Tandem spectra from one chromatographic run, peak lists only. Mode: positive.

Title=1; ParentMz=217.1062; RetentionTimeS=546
m/e & int \\
80.948 & 997 \\
131.002 & 756 \\
149.015 & 687 \\
160.086 & 790 \\
170.983 & 1272 \\
175.122 & 962 \\
177.092 & 894 \\
193.024 & 1203 \\
195.006 & 756 \\
195.034 & 687 \\
196.130 & 1100 \\
197.121 & 653 \\
212.984 & 1065 \\
217.104 & 10000 \\

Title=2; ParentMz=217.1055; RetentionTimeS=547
m/e & int \\
116.001 & 984 \\
131.008 & 1213 \\
135.927 & 918 \\
135.966 & 853 \\
149.014 & 984 \\
153.132 & 853 \\
167.024 & 918 \\
172.985 & 754 \\
173.110 & 1049 \\
177.004 & 787 \\
177.102 & 918 \\
190.116 & 1049 \\
197.125 & 1968 \\
217.108 & 10000 \\

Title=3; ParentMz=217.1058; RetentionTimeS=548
m/e & int \\
132.106 & 757 \\
133.929 & 1315 \\
134.997 & 1274 \\
149.017 & 876 \\
151.933 & 717 \\
152.066 & 1036 \\
174.968 & 1116 \\
176.960 & 1036 \\
186.010 & 996 \\
194.954 & 837 \\
195.015 & 876 \\
206.018 & 1274 \\
206.121 & 438 \\
217.106 & 10000 \\

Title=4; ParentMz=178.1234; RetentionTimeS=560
m/e & int \\
91.055 & 1140 \\
97.986 & 622 \\
105.067 & 648 \\
114.972 & 544 \\
119.049 & 648 \\
135.930 & 725 \\
155.933 & 466 \\
157.013 & 958 \\
166.009 & 958 \\
178.125 & 10000 \\

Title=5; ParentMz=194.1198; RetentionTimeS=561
m/e & int \\
130.970 & 840 \\
132.008 & 1344 \\
135.048 & 4243 \\
169.999 & 1344 \\
194.120 & 10000 \\

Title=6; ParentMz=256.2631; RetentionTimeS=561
m/e & int \\
97.062 & 5127 \\
115.076 & 10000 \\
116.972 & 8207 \\
121.098 & 3845 \\
128.128 & 5638 \\
142.941 & 7178 \\
166.977 & 5127 \\
172.084 & 4873 \\
175.067 & 4873 \\

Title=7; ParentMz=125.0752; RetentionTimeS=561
m/e & int \\
83.050 & 6153 \\
84.960 & 5639 \\
92.020 & 10000 \\
107.009 & 9486 \\
115.963 & 6410 \\

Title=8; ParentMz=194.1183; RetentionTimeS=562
m/e & int \\
135.044 & 1660 \\
136.047 & 405 \\
143.974 & 627 \\
146.980 & 486 \\
151.946 & 364 \\
152.945 & 506 \\
153.937 & 1154 \\
159.841 & 486 \\
167.017 & 445 \\
186.000 & 425 \\
189.025 & 364 \\
194.120 & 10000 \\

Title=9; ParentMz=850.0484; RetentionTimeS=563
m/e & int \\
213.164 & 446 \\
245.938 & 836 \\
248.913 & 613 \\
299.927 & 599 \\
543.968 & 766 \\
561.881 & 487 \\
655.978 & 1100 \\
667.222 & 460 \\
675.978 & 1519 \\
695.986 & 822 \\
808.002 & 10000 \\
809.010 & 1184 \\
847.537 & 710 \\
850.039 & 4834 \\

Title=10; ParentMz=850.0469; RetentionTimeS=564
m/e & int \\
248.929 & 674 \\
271.941 & 615 \\
402.936 & 575 \\
411.940 & 714 \\
502.255 & 615 \\
563.964 & 1290 \\
635.956 & 674 \\
675.977 & 1131 \\
719.495 & 615 \\
808.000 & 10000 \\
809.001 & 3096 \\
837.171 & 595 \\
847.525 & 853 \\
850.041 & 1508 \\

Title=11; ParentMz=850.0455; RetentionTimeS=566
m/e & int \\
245.934 & 550 \\
265.022 & 628 \\
320.344 & 419 \\
340.928 & 445 \\
348.977 & 432 \\
414.309 & 471 \\
671.432 & 419 \\
675.979 & 1466 \\
807.019 & 458 \\
807.999 & 10000 \\
809.002 & 2290 \\
843.543 & 432 \\
847.812 & 497 \\
850.046 & 4253 \\

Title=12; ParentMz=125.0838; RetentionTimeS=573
m/e & int \\
84.043 & 3048 \\
84.959 & 8573 \\
125.081 & 10000 \\

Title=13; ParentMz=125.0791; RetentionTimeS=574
m/e & int \\
83.058 & 2532 \\
84.959 & 10000 \\
96.068 & 4177 \\
115.970 & 2532 \\
117.032 & 5188 \\

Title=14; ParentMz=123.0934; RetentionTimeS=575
m/e & int \\
88.026 & 6842 \\
97.933 & 3158 \\
103.916 & 4386 \\
107.057 & 4912 \\
115.964 & 4737 \\
121.038 & 4386 \\
123.090 & 10000 \\

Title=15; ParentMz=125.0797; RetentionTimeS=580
m/e & int \\
79.035 & 2059 \\
84.961 & 4042 \\
115.945 & 1912 \\
116.971 & 1544 \\
122.029 & 1691 \\
125.076 & 10000 \\

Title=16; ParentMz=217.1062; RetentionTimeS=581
m/e & int \\
90.976 & 643 \\
123.078 & 675 \\
123.120 & 1222 \\
130.999 & 643 \\
133.929 & 1093 \\
135.923 & 1158 \\
149.014 & 707 \\
151.948 & 933 \\
172.986 & 643 \\
177.010 & 1254 \\
189.043 & 1093 \\
192.968 & 707 \\
213.957 & 771 \\
217.105 & 10000 \\

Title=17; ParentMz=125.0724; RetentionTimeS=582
m/e & int \\
84.959 & 10000 \\
102.947 & 7629 \\
104.899 & 5788 \\
107.042 & 7892 \\
116.969 & 6579 \\

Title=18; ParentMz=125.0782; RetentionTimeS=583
m/e & int \\
78.033 & 3157 \\
80.048 & 5528 \\
81.044 & 5790 \\
84.945 & 8157 \\
84.956 & 10000 \\
102.969 & 6577 \\
107.028 & 8945 \\
120.984 & 4210 \\

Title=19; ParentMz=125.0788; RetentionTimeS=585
m/e & int \\
80.048 & 10000 \\
84.961 & 9062 \\

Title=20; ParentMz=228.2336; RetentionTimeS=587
m/e & int \\
83.084 & 480 \\
104.953 & 272 \\
112.132 & 464 \\
144.003 & 352 \\
158.966 & 688 \\
168.983 & 592 \\
169.063 & 704 \\
176.972 & 528 \\
186.026 & 352 \\
187.001 & 320 \\
204.937 & 400 \\
211.131 & 480 \\
224.880 & 368 \\
228.236 & 10000 \\

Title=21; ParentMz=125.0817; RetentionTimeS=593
m/e & int \\
80.049 & 5000 \\
83.048 & 3857 \\
84.958 & 10000 \\
117.022 & 2428 \\
122.025 & 2143 \\

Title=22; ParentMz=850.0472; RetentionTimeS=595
m/e & int \\
288.003 & 612 \\
288.067 & 650 \\
313.272 & 765 \\
317.923 & 650 \\
384.211 & 612 \\
413.827 & 918 \\
425.417 & 688 \\
545.369 & 746 \\
655.981 & 631 \\
675.982 & 612 \\
808.006 & 10000 \\
809.014 & 1912 \\
809.995 & 688 \\
850.047 & 2983 \\

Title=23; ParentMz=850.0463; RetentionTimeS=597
m/e & int \\
125.995 & 1031 \\
212.934 & 1031 \\
247.001 & 702 \\
299.936 & 746 \\
451.960 & 702 \\
485.176 & 746 \\
506.505 & 680 \\
563.963 & 1536 \\
675.995 & 1118 \\
738.162 & 746 \\
793.361 & 789 \\
808.003 & 10000 \\
809.001 & 1864 \\
850.044 & 4036 \\

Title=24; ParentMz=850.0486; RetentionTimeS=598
m/e & int \\
86.095 & 1104 \\
184.073 & 743 \\
333.908 & 766 \\
566.336 & 676 \\
666.822 & 811 \\
675.989 & 698 \\
694.005 & 721 \\
807.923 & 789 \\
808.004 & 10000 \\
808.953 & 833 \\
809.025 & 1058 \\
846.646 & 923 \\
847.562 & 1058 \\
850.049 & 6172 \\

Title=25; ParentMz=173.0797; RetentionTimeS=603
m/e & int \\
96.936 & 681 \\
103.949 & 681 \\
126.034 & 1099 \\
126.973 & 837 \\
127.976 & 837 \\
130.060 & 654 \\
133.934 & 864 \\
140.027 & 1230 \\
145.107 & 1178 \\
148.971 & 759 \\
151.940 & 1073 \\
156.105 & 759 \\
162.062 & 707 \\
173.079 & 10000 \\

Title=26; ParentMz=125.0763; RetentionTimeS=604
m/e & int \\
80.048 & 1632 \\
84.044 & 1700 \\
107.060 & 2041 \\
108.018 & 884 \\
115.965 & 3672 \\
116.977 & 1700 \\
125.076 & 10000 \\

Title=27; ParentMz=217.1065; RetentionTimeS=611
m/e & int \\
80.944 & 378 \\
98.096 & 782 \\
148.965 & 997 \\
149.015 & 862 \\
151.938 & 1051 \\
174.956 & 378 \\
192.965 & 1348 \\
198.123 & 836 \\
210.159 & 404 \\
217.106 & 10000 \\

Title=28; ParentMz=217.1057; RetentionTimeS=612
m/e & int \\
80.949 & 2135 \\
92.901 & 1049 \\
133.931 & 2173 \\
135.116 & 936 \\
149.014 & 861 \\
149.945 & 749 \\
157.123 & 749 \\
167.021 & 861 \\
169.956 & 1273 \\
211.935 & 1049 \\
217.107 & 10000 \\

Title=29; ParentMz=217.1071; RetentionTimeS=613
m/e & int \\
134.892 & 974 \\
151.942 & 909 \\
171.946 & 682 \\
175.030 & 779 \\
175.069 & 779 \\
175.085 & 812 \\
175.963 & 714 \\
176.940 & 812 \\
192.132 & 876 \\
194.947 & 909 \\
198.078 & 714 \\
207.135 & 974 \\
207.968 & 1266 \\
217.105 & 10000 \\

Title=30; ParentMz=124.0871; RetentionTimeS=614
m/e & int \\
123.055 & 378 \\
123.093 & 1958 \\
124.039 & 10000 \\
124.088 & 9551 \\
124.162 & 224 \\

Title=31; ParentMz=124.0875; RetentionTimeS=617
m/e & int \\
79.020 & 369 \\
82.022 & 312 \\
83.062 & 397 \\
112.036 & 411 \\
124.089 & 10000 \\

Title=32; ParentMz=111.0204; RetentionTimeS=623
m/e & int \\
78.996 & 956 \\
87.006 & 1604 \\
88.004 & 3037 \\
89.002 & 1775 \\
97.010 & 10000 \\
99.016 & 853 \\
100.011 & 1229 \\
101.123 & 512 \\
104.950 & 751 \\
106.016 & 3823 \\
109.020 & 990 \\

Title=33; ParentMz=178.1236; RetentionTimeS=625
m/e & int \\
85.104 & 636 \\
91.053 & 534 \\
110.073 & 687 \\
119.050 & 2391 \\
120.050 & 305 \\
143.149 & 534 \\
149.016 & 432 \\
155.971 & 534 \\
160.044 & 814 \\
171.950 & 1323 \\
178.126 & 10000 \\

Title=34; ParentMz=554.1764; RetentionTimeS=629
m/e & int \\
223.064 & 6558 \\
224.059 & 1688 \\
225.043 & 4102 \\
281.053 & 1842 \\
285.007 & 1974 \\
297.082 & 1666 \\
299.065 & 3970 \\
355.067 & 4321 \\
371.104 & 10000 \\
372.106 & 2500 \\
373.100 & 3179 \\
426.318 & 1732 \\
529.008 & 1666 \\
537.005 & 1470 \\

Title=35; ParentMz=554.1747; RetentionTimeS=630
m/e & int \\
210.034 & 1666 \\
223.063 & 9707 \\
225.047 & 3958 \\
281.053 & 2291 \\
285.005 & 4583 \\
297.087 & 4167 \\
299.064 & 5874 \\
355.075 & 5835 \\
356.071 & 2167 \\
357.062 & 2959 \\
371.103 & 10000 \\
372.100 & 3625 \\
373.100 & 4500 \\
538.003 & 1500 \\

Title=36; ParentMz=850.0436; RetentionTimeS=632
m/e & int \\
141.076 & 569 \\
175.989 & 743 \\
184.082 & 743 \\
210.929 & 569 \\
328.968 & 537 \\
425.832 & 553 \\
475.207 & 537 \\
563.968 & 1058 \\
675.978 & 884 \\
807.998 & 10000 \\
808.998 & 2306 \\
809.055 & 758 \\
847.545 & 758 \\
850.046 & 3713 \\

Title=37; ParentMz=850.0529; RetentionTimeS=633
m/e & int \\
184.072 & 448 \\
237.081 & 393 \\
260.928 & 475 \\
377.272 & 570 \\
388.989 & 638 \\
460.993 & 393 \\
510.993 & 407 \\
543.945 & 583 \\
675.977 & 624 \\
708.346 & 543 \\
808.005 & 10000 \\
809.003 & 1154 \\
846.482 & 434 \\
850.054 & 3799 \\

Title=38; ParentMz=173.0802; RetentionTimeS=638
m/e & int \\
88.038 & 385 \\
96.080 & 340 \\
130.060 & 567 \\
131.950 & 431 \\
140.947 & 930 \\
144.106 & 544 \\
148.978 & 522 \\
173.078 & 10000 \\

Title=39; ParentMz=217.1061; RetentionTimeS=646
m/e & int \\
109.077 & 739 \\
131.003 & 682 \\
133.930 & 852 \\
134.930 & 767 \\
151.946 & 1477 \\
159.010 & 625 \\
169.947 & 568 \\
170.981 & 682 \\
172.996 & 426 \\
175.952 & 625 \\
217.109 & 10000 \\

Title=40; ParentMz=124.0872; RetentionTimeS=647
m/e & int \\
116.971 & 570 \\
124.087 & 10000 \\

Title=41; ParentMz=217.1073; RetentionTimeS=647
m/e & int \\
80.951 & 522 \\
97.102 & 742 \\
133.931 & 522 \\
135.117 & 357 \\
135.929 & 1318 \\
151.944 & 1099 \\
192.951 & 742 \\
194.967 & 604 \\
217.105 & 10000 \\

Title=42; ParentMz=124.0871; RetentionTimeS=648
m/e & int \\
84.045 & 378 \\
124.087 & 10000 \\

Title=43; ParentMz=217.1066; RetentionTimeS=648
m/e & int \\
80.945 & 1360 \\
131.011 & 755 \\
133.912 & 574 \\
148.938 & 1238 \\
151.943 & 1148 \\
157.082 & 604 \\
174.959 & 363 \\
217.108 & 10000 \\

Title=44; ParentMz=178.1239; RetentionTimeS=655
m/e & int \\
92.055 & 1091 \\
99.084 & 1549 \\
115.962 & 951 \\
119.050 & 1409 \\
135.923 & 528 \\
138.907 & 880 \\
178.125 & 10000 \\

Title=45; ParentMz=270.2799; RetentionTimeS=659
m/e & int \\
88.075 & 1472 \\
90.980 & 1039 \\
126.985 & 952 \\
144.992 & 1082 \\
168.983 & 1039 \\
172.087 & 1428 \\
173.084 & 1515 \\
184.888 & 866 \\
186.947 & 2035 \\
187.116 & 1255 \\
195.914 & 909 \\
200.123 & 866 \\
205.164 & 1125 \\
270.282 & 10000 \\

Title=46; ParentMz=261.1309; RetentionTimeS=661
m/e & int \\
148.146 & 1204 \\
151.046 & 1666 \\
158.076 & 972 \\
192.876 & 1296 \\
202.060 & 509 \\
244.112 & 741 \\
245.156 & 972 \\
249.028 & 1713 \\
259.159 & 602 \\
261.133 & 10000 \\

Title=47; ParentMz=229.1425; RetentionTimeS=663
m/e & int \\
119.972 & 866 \\
168.036 & 945 \\
172.031 & 866 \\
186.946 & 630 \\
188.105 & 472 \\
213.118 & 1339 \\
215.932 & 1260 \\
229.142 & 10000 \\

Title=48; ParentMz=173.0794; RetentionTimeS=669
m/e & int \\
127.130 & 447 \\
130.059 & 1263 \\
130.993 & 632 \\
132.091 & 658 \\
137.963 & 553 \\
139.119 & 1079 \\
148.088 & 605 \\
151.942 & 632 \\
155.108 & 737 \\
155.978 & 526 \\
173.081 & 10000 \\

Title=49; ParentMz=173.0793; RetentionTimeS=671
m/e & int \\
84.082 & 1039 \\
101.070 & 909 \\
114.949 & 1071 \\
130.057 & 1169 \\
151.944 & 682 \\
156.997 & 1266 \\
173.079 & 10000 \\

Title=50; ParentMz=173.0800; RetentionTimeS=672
m/e & int \\
97.102 & 1045 \\
132.101 & 1008 \\
151.945 & 784 \\
155.104 & 1045 \\
157.079 & 858 \\
157.971 & 1119 \\
173.081 & 10000 \\

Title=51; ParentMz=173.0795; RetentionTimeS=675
m/e & int \\
86.095 & 801 \\
109.970 & 449 \\
125.967 & 865 \\
130.062 & 1666 \\
132.999 & 705 \\
141.992 & 641 \\
145.109 & 897 \\
173.080 & 10000 \\

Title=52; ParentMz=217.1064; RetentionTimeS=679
m/e & int \\
80.945 & 1371 \\
90.974 & 529 \\
133.932 & 592 \\
151.941 & 561 \\
176.088 & 810 \\
202.103 & 436 \\
215.092 & 1152 \\
217.107 & 10000 \\

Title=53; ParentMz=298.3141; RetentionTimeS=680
m/e & int \\
109.103 & 957 \\
183.140 & 528 \\
186.188 & 858 \\
235.895 & 660 \\
238.740 & 726 \\
257.911 & 858 \\
269.892 & 462 \\
279.226 & 693 \\
282.130 & 726 \\
282.282 & 792 \\
296.168 & 1089 \\
296.750 & 396 \\
298.311 & 10000 \\

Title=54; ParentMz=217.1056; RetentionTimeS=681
m/e & int \\
80.946 & 528 \\
90.976 & 298 \\
122.063 & 1376 \\
133.934 & 895 \\
135.929 & 551 \\
146.113 & 734 \\
151.942 & 1560 \\
174.968 & 619 \\
176.948 & 436 \\
188.132 & 872 \\
192.915 & 344 \\
192.972 & 344 \\
208.010 & 596 \\
217.106 & 10000 \\

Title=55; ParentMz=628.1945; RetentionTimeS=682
m/e & int \\
223.063 & 4749 \\
224.067 & 1642 \\
225.047 & 2610 \\
285.009 & 2778 \\
297.083 & 1515 \\
299.065 & 3896 \\
355.072 & 5547 \\
356.073 & 1810 \\
357.068 & 1573 \\
359.028 & 1262 \\
371.101 & 10000 \\
372.100 & 2222 \\
373.092 & 1271 \\
445.124 & 2710 \\

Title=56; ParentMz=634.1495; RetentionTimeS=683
m/e & int \\
149.028 & 631 \\
224.071 & 703 \\
225.061 & 1568 \\
226.061 & 883 \\
297.085 & 883 \\
301.061 & 955 \\
373.096 & 757 \\
374.098 & 2252 \\
375.020 & 739 \\
448.116 & 703 \\
449.118 & 703 \\
631.422 & 883 \\
632.463 & 703 \\
634.152 & 10000 \\

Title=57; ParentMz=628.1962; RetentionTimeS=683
m/e & int \\
207.037 & 1334 \\
223.064 & 5459 \\
225.045 & 3528 \\
285.009 & 3010 \\
297.087 & 1676 \\
299.062 & 3979 \\
355.070 & 7266 \\
356.074 & 1257 \\
357.071 & 1301 \\
359.031 & 2327 \\
371.102 & 10000 \\
372.103 & 3406 \\
373.098 & 3274 \\
445.120 & 3606 \\

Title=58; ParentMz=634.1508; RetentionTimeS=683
m/e & int \\
223.057 & 758 \\
224.071 & 672 \\
225.051 & 638 \\
226.047 & 1309 \\
227.040 & 1448 \\
285.014 & 793 \\
286.010 & 1138 \\
298.080 & 621 \\
300.093 & 621 \\
357.070 & 793 \\
372.095 & 828 \\
373.105 & 1621 \\
448.117 & 879 \\
634.151 & 10000 \\

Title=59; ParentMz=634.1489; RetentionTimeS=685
m/e & int \\
223.054 & 805 \\
226.036 & 828 \\
227.049 & 896 \\
293.205 & 782 \\
355.076 & 1035 \\
357.072 & 851 \\
358.071 & 782 \\
365.747 & 805 \\
373.102 & 1448 \\
374.095 & 1035 \\
448.125 & 1012 \\
449.138 & 896 \\
619.513 & 874 \\
634.149 & 10000 \\

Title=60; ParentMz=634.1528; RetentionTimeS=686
m/e & int \\
83.084 & 651 \\
223.067 & 1093 \\
225.045 & 1072 \\
297.083 & 630 \\
358.069 & 883 \\
362.026 & 1386 \\
363.051 & 672 \\
371.082 & 840 \\
372.103 & 987 \\
373.097 & 1114 \\
374.106 & 904 \\
430.089 & 945 \\
631.897 & 672 \\
634.150 & 10000 \\

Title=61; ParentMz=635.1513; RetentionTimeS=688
m/e & int \\
225.048 & 950 \\
268.990 & 600 \\
358.066 & 667 \\
361.045 & 634 \\
374.097 & 883 \\
419.303 & 634 \\
452.403 & 750 \\
469.228 & 583 \\
554.384 & 550 \\
631.457 & 517 \\
633.089 & 1033 \\
633.149 & 10000 \\
633.478 & 600 \\
635.152 & 5352 \\

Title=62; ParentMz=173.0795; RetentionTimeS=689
m/e & int \\
86.095 & 740 \\
98.096 & 681 \\
113.072 & 769 \\
132.059 & 1006 \\
155.975 & 1154 \\
156.109 & 621 \\
170.939 & 355 \\
173.079 & 10000 \\

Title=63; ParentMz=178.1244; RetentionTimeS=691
m/e & int \\
118.964 & 640 \\
124.097 & 844 \\
130.924 & 818 \\
138.119 & 511 \\
139.025 & 640 \\
149.011 & 690 \\
153.937 & 665 \\
154.940 & 332 \\
155.930 & 563 \\
178.126 & 10000 \\

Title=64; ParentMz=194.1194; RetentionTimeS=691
m/e & int \\
94.899 & 631 \\
97.076 & 537 \\
128.932 & 911 \\
135.043 & 1355 \\
141.974 & 631 \\
144.967 & 864 \\
151.009 & 514 \\
151.923 & 537 \\
152.119 & 584 \\
154.168 & 654 \\
166.985 & 514 \\
176.050 & 795 \\
182.974 & 584 \\
194.120 & 10000 \\

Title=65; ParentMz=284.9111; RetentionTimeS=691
m/e & int \\
85.082 & 5245 \\
116.972 & 6391 \\
194.881 & 3604 \\
203.889 & 3604 \\
208.190 & 5573 \\
218.933 & 4589 \\
220.869 & 4261 \\
230.955 & 5407 \\
233.901 & 10000 \\
238.886 & 5573 \\
243.891 & 7703 \\
261.898 & 9501 \\
263.905 & 6063 \\
279.909 & 8849 \\

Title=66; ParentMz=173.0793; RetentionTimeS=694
m/e & int \\
126.092 & 557 \\
130.060 & 1937 \\
131.930 & 460 \\
135.967 & 508 \\
149.998 & 412 \\
151.941 & 1283 \\
154.972 & 460 \\
155.981 & 484 \\
166.954 & 629 \\
173.080 & 10000 \\

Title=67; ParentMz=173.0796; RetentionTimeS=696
m/e & int \\
130.059 & 996 \\
139.117 & 775 \\
148.038 & 775 \\
151.939 & 517 \\
153.957 & 886 \\
173.077 & 10000 \\

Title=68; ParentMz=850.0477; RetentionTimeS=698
m/e & int \\
146.963 & 478 \\
227.925 & 463 \\
245.938 & 986 \\
249.898 & 493 \\
254.975 & 613 \\
342.925 & 598 \\
383.278 & 598 \\
471.970 & 478 \\
655.969 & 523 \\
675.980 & 613 \\
702.392 & 583 \\
807.997 & 10000 \\
808.995 & 1091 \\
850.049 & 4993 \\

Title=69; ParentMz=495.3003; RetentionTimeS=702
m/e & int \\
118.968 & 865 \\
158.023 & 892 \\
172.000 & 865 \\
173.922 & 865 \\
177.164 & 865 \\
288.961 & 730 \\
353.281 & 811 \\
357.266 & 865 \\
435.819 & 811 \\
441.793 & 784 \\
453.776 & 865 \\
455.896 & 1054 \\
470.973 & 784 \\
495.299 & 10000 \\

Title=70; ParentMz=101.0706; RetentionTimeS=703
m/e & int \\
100.074 & 1370 \\
100.510 & 400 \\
101.071 & 10000 \\

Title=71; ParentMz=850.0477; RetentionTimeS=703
m/e & int \\
184.074 & 2179 \\
235.138 & 1324 \\
248.920 & 1324 \\
373.254 & 1410 \\
414.293 & 1794 \\
451.963 & 1538 \\
687.392 & 1367 \\
695.983 & 1410 \\
760.651 & 1410 \\
807.997 & 10000 \\
808.861 & 2094 \\
809.002 & 2734 \\
847.503 & 1923 \\
850.039 & 6709 \\

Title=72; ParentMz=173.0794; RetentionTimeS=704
m/e & int \\
87.044 & 729 \\
130.063 & 2119 \\
133.932 & 762 \\
136.015 & 397 \\
148.950 & 1060 \\
151.946 & 695 \\
155.979 & 563 \\
173.080 & 10000 \\

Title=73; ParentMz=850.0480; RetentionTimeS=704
m/e & int \\
184.079 & 1486 \\
186.902 & 941 \\
261.219 & 792 \\
271.262 & 817 \\
358.777 & 916 \\
418.316 & 1089 \\
507.319 & 990 \\
532.971 & 817 \\
641.428 & 866 \\
671.469 & 792 \\
675.978 & 2649 \\
807.998 & 10000 \\
809.006 & 2549 \\
850.055 & 3811 \\

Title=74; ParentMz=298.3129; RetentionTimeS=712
m/e & int \\
160.888 & 499 \\
167.068 & 618 \\
172.089 & 356 \\
184.892 & 1069 \\
214.951 & 546 \\
224.931 & 475 \\
233.901 & 807 \\
235.896 & 451 \\
244.902 & 522 \\
252.874 & 1069 \\
256.923 & 404 \\
257.249 & 665 \\
280.302 & 404 \\
298.315 & 10000 \\

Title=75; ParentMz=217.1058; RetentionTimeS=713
m/e & int \\
80.949 & 725 \\
111.094 & 699 \\
133.930 & 1528 \\
135.926 & 492 \\
148.935 & 466 \\
151.942 & 1736 \\
171.950 & 596 \\
174.956 & 1477 \\
176.120 & 699 \\
176.954 & 1917 \\
199.981 & 751 \\
217.108 & 10000 \\

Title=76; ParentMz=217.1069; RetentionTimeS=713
m/e & int \\
80.940 & 764 \\
82.944 & 2556 \\
90.972 & 1030 \\
115.964 & 878 \\
133.934 & 1069 \\
135.927 & 1527 \\
151.937 & 611 \\
153.934 & 534 \\
174.959 & 1718 \\
195.011 & 916 \\
217.108 & 10000 \\

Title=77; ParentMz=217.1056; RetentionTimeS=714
m/e & int \\
76.927 & 552 \\
80.946 & 573 \\
90.968 & 446 \\
133.933 & 1381 \\
135.928 & 297 \\
139.982 & 340 \\
151.943 & 722 \\
153.940 & 807 \\
160.105 & 637 \\
161.944 & 658 \\
171.971 & 424 \\
174.952 & 701 \\
194.980 & 552 \\
217.107 & 10000 \\

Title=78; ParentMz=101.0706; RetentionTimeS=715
m/e & int \\
90.001 & 327 \\
101.071 & 10000 \\

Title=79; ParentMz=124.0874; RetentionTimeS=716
m/e & int \\
115.967 & 354 \\
124.087 & 10000 \\

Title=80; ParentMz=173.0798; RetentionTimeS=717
m/e & int \\
112.088 & 951 \\
129.996 & 490 \\
130.060 & 1095 \\
144.101 & 576 \\
151.941 & 894 \\
173.079 & 10000 \\

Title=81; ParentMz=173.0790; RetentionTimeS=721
m/e & int \\
87.043 & 757 \\
130.064 & 1809 \\
131.066 & 461 \\
151.945 & 921 \\
155.972 & 921 \\
160.982 & 855 \\
168.948 & 625 \\
173.081 & 10000 \\

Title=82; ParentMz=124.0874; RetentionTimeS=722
m/e & int \\
123.052 & 169 \\
123.091 & 2046 \\
123.965 & 125 \\
124.039 & 2742 \\
124.088 & 10000 \\
124.123 & 147 \\

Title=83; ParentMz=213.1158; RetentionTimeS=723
m/e & int \\
126.055 & 1818 \\
179.103 & 1718 \\
213.115 & 10000 \\

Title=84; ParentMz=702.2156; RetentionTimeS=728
m/e & int \\
223.069 & 3135 \\
224.068 & 1710 \\
225.044 & 3254 \\
267.003 & 1781 \\
299.065 & 3018 \\
300.063 & 2517 \\
355.071 & 7104 \\
357.077 & 1996 \\
359.028 & 2683 \\
371.104 & 10000 \\
372.101 & 2637 \\
373.102 & 2090 \\
429.082 & 2375 \\
445.121 & 3728 \\

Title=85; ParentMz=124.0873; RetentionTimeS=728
m/e & int \\
83.061 & 125 \\
124.088 & 10000 \\

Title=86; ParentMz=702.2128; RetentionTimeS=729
m/e & int \\
223.066 & 10000 \\
285.006 & 3381 \\
297.084 & 5312 \\
299.063 & 9717 \\
300.064 & 3467 \\
355.065 & 9604 \\
356.070 & 2842 \\
359.027 & 3635 \\
371.102 & 8496 \\
372.108 & 4944 \\
373.098 & 3267 \\
429.088 & 4431 \\
430.087 & 2954 \\
445.121 & 9292 \\

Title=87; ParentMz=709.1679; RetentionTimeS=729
m/e & int \\
144.078 & 638 \\
226.066 & 498 \\
263.882 & 498 \\
362.022 & 715 \\
484.297 & 576 \\
621.422 & 544 \\
663.451 & 622 \\
664.076 & 529 \\
705.471 & 622 \\
706.205 & 606 \\
706.459 & 560 \\
707.172 & 10000 \\
707.439 & 560 \\
709.171 & 6128 \\

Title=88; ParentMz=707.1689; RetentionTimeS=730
m/e & int \\
148.056 & 634 \\
299.089 & 740 \\
300.067 & 1088 \\
313.275 & 1964 \\
355.072 & 649 \\
357.069 & 801 \\
358.063 & 846 \\
371.100 & 1571 \\
373.105 & 755 \\
447.125 & 1571 \\
448.116 & 846 \\
519.140 & 634 \\
583.743 & 604 \\
707.168 & 10000 \\

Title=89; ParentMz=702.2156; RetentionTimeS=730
m/e & int \\
223.059 & 3132 \\
225.044 & 4084 \\
285.009 & 2456 \\
297.083 & 2330 \\
299.061 & 4487 \\
355.072 & 10000 \\
356.079 & 2230 \\
357.075 & 2380 \\
359.026 & 3108 \\
360.032 & 2732 \\
371.099 & 4636 \\
372.100 & 2983 \\
445.113 & 2206 \\
446.122 & 2230 \\

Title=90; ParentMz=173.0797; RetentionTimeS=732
m/e & int \\
104.993 & 608 \\
118.065 & 517 \\
128.106 & 790 \\
130.064 & 2310 \\
134.075 & 912 \\
143.985 & 729 \\
146.063 & 760 \\
151.926 & 821 \\
153.961 & 577 \\
154.932 & 638 \\
164.094 & 1185 \\
173.080 & 10000 \\

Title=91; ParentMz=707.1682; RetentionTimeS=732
m/e & int \\
225.043 & 832 \\
281.050 & 789 \\
285.008 & 774 \\
299.067 & 1036 \\
299.085 & 905 \\
313.276 & 671 \\
355.062 & 992 \\
357.066 & 1328 \\
371.111 & 1168 \\
372.104 & 642 \\
373.105 & 1562 \\
447.107 & 876 \\
705.481 & 774 \\
707.171 & 10000 \\

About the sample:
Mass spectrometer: maXis
Method: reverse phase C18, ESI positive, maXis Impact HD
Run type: blank
Study: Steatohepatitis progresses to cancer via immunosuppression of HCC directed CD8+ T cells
